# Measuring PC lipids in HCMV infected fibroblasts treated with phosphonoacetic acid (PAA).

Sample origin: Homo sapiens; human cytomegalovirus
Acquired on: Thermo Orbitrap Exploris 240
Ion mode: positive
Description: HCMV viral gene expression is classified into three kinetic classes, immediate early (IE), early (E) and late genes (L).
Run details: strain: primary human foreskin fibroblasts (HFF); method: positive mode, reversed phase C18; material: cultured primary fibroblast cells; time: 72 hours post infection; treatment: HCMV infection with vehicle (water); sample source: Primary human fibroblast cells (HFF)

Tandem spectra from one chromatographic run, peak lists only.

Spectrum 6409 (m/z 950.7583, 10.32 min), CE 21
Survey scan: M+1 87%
ProductMz = 173.9660,184.0733,399.0633,423.2558,484.3581,767.6804,950.7495
abundance = 76,1000,92,86,98,101,950

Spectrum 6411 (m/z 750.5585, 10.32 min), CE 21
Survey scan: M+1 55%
ProductMz = 88.1120,750.5586
abundance = 1000,585

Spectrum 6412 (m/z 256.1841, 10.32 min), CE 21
ProductMz = 125.1073,194.0093,256.1841
abundance = 9,56,1000

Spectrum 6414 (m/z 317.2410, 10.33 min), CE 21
ProductMz = 69.8829,80.9938,102.1277,109.0160
abundance = 92,110,1000,102

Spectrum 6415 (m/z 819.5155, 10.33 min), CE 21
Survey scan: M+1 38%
ProductMz = 141.0956,156.1750,184.0730,599.4451,730.8888
abundance = 701,1000,861,727,724

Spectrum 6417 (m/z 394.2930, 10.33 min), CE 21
ProductMz = 82.0938,84.0703,88.0081,150.0267,151.0296,209.1181,394.2956
abundance = 442,515,519,849,809,1000,666

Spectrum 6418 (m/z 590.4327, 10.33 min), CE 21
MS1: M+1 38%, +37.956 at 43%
ProductMz = 102.1277,119.9559,211.8561,259.8119,305.2789,311.1277,575.9291,588.9139,590.4306
abundance = 1000,156,214,195,193,179,201,194,356

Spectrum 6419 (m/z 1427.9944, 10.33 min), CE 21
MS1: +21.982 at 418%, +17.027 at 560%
ProductMz = 148.1472,200.1730,265.2542,381.2164,386.7353,573.4858,575.5032,576.5082,601.5182,602.5240,603.5349,625.0820,662.3533,890.2907,1427.9750
abundance = 35,38,43,33,38,158,936,92,1000,88,225,40,44,32,187

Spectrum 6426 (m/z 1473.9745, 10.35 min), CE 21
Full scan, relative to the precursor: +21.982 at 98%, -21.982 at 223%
ProductMz = 242.2139,274.9695,575.5009,603.5324,625.5154,637.9589,873.4592,898.4617,959.7885,1473.9697
abundance = 31,115,99,53,45,39,75,55,40,1000

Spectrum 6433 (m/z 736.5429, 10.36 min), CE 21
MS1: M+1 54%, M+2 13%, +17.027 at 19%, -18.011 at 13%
ProductMz = 149.0357,342.9698,350.1315,380.1511,387.3389,437.7431,551.3281,607.3918,663.4526,736.5422
abundance = 28,23,21,25,25,23,81,126,98,1000

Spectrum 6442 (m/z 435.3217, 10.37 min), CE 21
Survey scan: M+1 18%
ProductMz = 55.9887,167.8858,198.2076,273.0531,291.0122,299.3678,430.1554,435.3276
abundance = 212,221,203,206,230,213,239,1000

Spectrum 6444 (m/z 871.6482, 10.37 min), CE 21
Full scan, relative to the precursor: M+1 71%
ProductMz = 171.9491,184.0733,209.2008,213.9265,226.2156
abundance = 144,275,1000,129,129

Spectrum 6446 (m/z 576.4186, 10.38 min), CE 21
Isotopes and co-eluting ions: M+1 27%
ProductMz = 72.0518,88.1120,102.1277,345.7602,576.4157
abundance = 222,1000,853,207,646

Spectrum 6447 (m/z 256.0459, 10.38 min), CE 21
ProductMz = 125.1072,194.0093,256.0461
abundance = 82,655,1000

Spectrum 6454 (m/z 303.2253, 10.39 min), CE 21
ProductMz = 67.9383,102.1277,107.9665,159.0707,192.9835,228.9691
abundance = 96,1000,114,95,97,106

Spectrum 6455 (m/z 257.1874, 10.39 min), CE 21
ProductMz = 76.9408,90.0569,195.0126,196.0055,257.1875
abundance = 12,11,29,21,1000

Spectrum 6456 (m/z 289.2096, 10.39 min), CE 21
ProductMz = 88.1120,143.1676,156.0984,158.9639
abundance = 1000,153,147,234

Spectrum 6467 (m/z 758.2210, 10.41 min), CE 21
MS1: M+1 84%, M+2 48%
ProductMz = 89.9333,117.0714,149.0446,149.1066,184.0735,221.0844,225.0428,239.0949,251.2226,276.1737,281.0505,295.1024,299.0615,328.6785,341.0176,344.9763,355.0702,359.0288,370.7130,408.4837,415.0359,429.0874,503.1052,758.2213
abundance = 30,29,69,29,263,103,37,39,29,28,169,40,314,32,98,40,165,114,30,31,111,86,145,1000

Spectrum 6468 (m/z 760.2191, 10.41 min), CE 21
ProductMz = 80.9479,89.0597,93.0844,149.0444,158.9644,167.0553,184.0732,185.0770,221.0847,226.2839,237.9600,281.0508,285.0921,299.0620,300.0619,301.0595,336.9121,355.0706,364.1398,417.0324,429.0872,505.1052,578.3361,623.6323,760.2202
abundance = 23,28,22,29,47,32,1000,32,33,27,22,57,26,101,53,33,25,31,24,27,36,52,26,26,495

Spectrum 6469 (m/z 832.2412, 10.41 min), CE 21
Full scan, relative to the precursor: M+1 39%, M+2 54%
ProductMz = 140.9237,149.0450,168.1745,183.0485,184.0732,221.0844,221.2790,239.0955,254.0105,281.0501,299.0622,301.0636,317.8364,355.0699,359.0282,381.9825,385.0675,423.0371,429.0912,793.4758,832.2399
abundance = 65,125,83,61,365,129,62,125,66,89,224,63,70,511,85,67,65,59,139,72,1000

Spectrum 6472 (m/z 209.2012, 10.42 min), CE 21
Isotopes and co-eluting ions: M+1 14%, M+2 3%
ProductMz = 127.1231,149.0233,167.0340,209.2011
abundance = 6,45,8,1000

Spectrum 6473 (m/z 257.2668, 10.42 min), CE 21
ProductMz = 61.9847,81.1100,99.0794,110.9071,115.0265,191.0319,195.0124,196.0046,212.8067,216.2686,257.2668
abundance = 8,9,9,8,8,8,18,15,9,8,1000

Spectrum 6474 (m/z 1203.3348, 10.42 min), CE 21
ProductMz = 149.0448,167.0555,221.0844,222.0841,223.0817,225.0429,239.0948,240.0953,281.0510,282.0510,283.0486,285.0097,295.1034,299.0617,300.0622,341.0176,342.0179,343.0166,344.9770,355.0699,356.0705,357.0672,359.0282,360.0295,361.0254,400.9841,415.0358,416.0357,417.0352,429.0889,430.0898,431.0863,503.1064,504.1065,1187.3040,1203.3314
abundance = 454,102,812,160,89,390,476,86,458,162,78,93,225,702,176,293,129,104,65,1000,477,300,509,190,166,90,233,101,93,491,352,212,145,95,183,74

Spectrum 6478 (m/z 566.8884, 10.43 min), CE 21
ProductMz = 70.0468,72.9754,158.9645,183.1494,243.3084,281.2946,282.2798,282.2974,283.2827,299.3058,300.3097,309.3264,310.3091,310.3298,311.3137,327.3374,328.3407,430.9144,459.2904
abundance = 257,265,462,275,286,303,602,392,867,468,1000,308,600,613,874,531,553,534,270

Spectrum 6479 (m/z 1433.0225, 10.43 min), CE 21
ProductMz = 435.8892,575.5038,576.5105,589.5204,590.5198,624.0212,1417.0016
abundance = 481,548,687,702,1000,570,658

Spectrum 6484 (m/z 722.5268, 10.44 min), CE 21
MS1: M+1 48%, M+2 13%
ProductMz = 96.9606,108.9812,327.0334,331.2562,364.8261,441.0319,441.8650,495.2675,495.3050,509.0041,551.3283,561.9658,599.0623,607.3903,663.4528,722.5261
abundance = 18,17,19,17,21,18,22,103,19,18,225,18,20,306,316,1000

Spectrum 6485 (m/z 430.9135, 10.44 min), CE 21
ProductMz = 58.9944,60.0809,64.9775,105.0327,131.0027,158.9640,197.8984,207.9053,311.2941,430.9137
abundance = 37,109,109,35,34,1000,32,42,46,169

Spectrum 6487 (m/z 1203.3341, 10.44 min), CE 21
ProductMz = 149.0449,221.0846,222.0844,223.0815,225.0437,226.0427,227.0396,239.0946,240.0959,241.0924,281.0512,282.0509,283.0482,299.0620,300.0622,301.0597,341.0181,343.0165,344.0154,355.0698,356.0698,357.0670,358.0677,359.0282,359.0670,360.0292,361.0267,415.0382,416.0376,417.0340,429.0891,430.0885,431.0859,432.0866,1190.3032,1191.3124
abundance = 561,958,411,205,559,203,183,516,201,193,459,331,281,762,311,466,406,239,179,858,743,1000,352,438,156,301,486,182,239,159,381,374,540,276,371,181

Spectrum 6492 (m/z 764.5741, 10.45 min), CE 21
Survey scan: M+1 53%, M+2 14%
ProductMz = 102.1276,764.5737
abundance = 1000,394

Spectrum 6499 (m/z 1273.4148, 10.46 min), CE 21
ProductMz = 138.3744,143.1552,175.4468,200.6219,311.6406
abundance = 820,795,916,811,1000

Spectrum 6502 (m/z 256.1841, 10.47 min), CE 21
ProductMz = 88.0757,125.1073,194.0092,256.1840
abundance = 7,8,54,1000

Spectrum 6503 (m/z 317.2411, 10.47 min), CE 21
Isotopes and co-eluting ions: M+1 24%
ProductMz = 102.1277,117.9795,203.0853
abundance = 1000,135,612

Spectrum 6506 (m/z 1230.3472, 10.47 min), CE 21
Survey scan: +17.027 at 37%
ProductMz = 149.2467,155.3553,160.3084,250.0414,252.5182,266.4267
abundance = 859,799,996,811,1000,833

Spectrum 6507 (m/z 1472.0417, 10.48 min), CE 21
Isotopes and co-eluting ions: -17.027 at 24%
ProductMz = 251.7998,551.3595,571.1775,575.5040,576.5052,599.5048,601.5186,602.5202,603.5363,627.5326,871.4401,897.4602,1285.6859,1455.0184
abundance = 280,253,285,1000,328,287,718,346,385,410,307,588,263,557

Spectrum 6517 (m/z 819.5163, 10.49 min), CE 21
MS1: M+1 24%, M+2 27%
ProductMz = 89.0188,181.8919,222.8808,429.2419,469.4680,513.3912,522.8221,558.5427,588.2875
abundance = 820,741,887,1000,908,833,943,846,909

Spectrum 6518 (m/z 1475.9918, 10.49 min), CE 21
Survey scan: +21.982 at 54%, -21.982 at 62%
ProductMz = 189.9746,237.1560,244.9250,274.9692,278.9392,495.6033,575.5034,599.5024,601.5150,627.5357,639.9893,730.1669,826.4226,849.4622,875.4852,901.4943,1467.0974,1475.9901
abundance = 31,32,25,209,30,29,82,63,55,84,30,29,28,60,56,91,31,1000

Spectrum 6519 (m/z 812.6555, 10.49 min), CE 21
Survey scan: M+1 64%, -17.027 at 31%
ProductMz = 184.0735,197.0808,207.9977,605.5505,627.5319,645.5563
abundance = 393,566,1000,233,207,149

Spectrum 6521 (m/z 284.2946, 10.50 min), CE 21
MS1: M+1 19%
ProductMz = 284.0558,284.2946
abundance = 10,1000

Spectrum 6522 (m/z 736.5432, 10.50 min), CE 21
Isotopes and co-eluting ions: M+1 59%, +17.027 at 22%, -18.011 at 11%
ProductMz = 129.8578,150.0281,385.3228,404.2675,495.2651,498.5099,551.3276,607.3904,663.4542,736.5425
abundance = 27,26,28,27,55,28,121,156,145,1000

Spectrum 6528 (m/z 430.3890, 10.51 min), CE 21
ProductMz = 51.8985,60.0809,64.9774,81.9046,98.9842,111.1099,139.0447,158.9640,203.0854,311.2944,364.6737,389.8784,430.3874
abundance = 38,113,111,42,82,34,40,1000,189,51,36,36,60
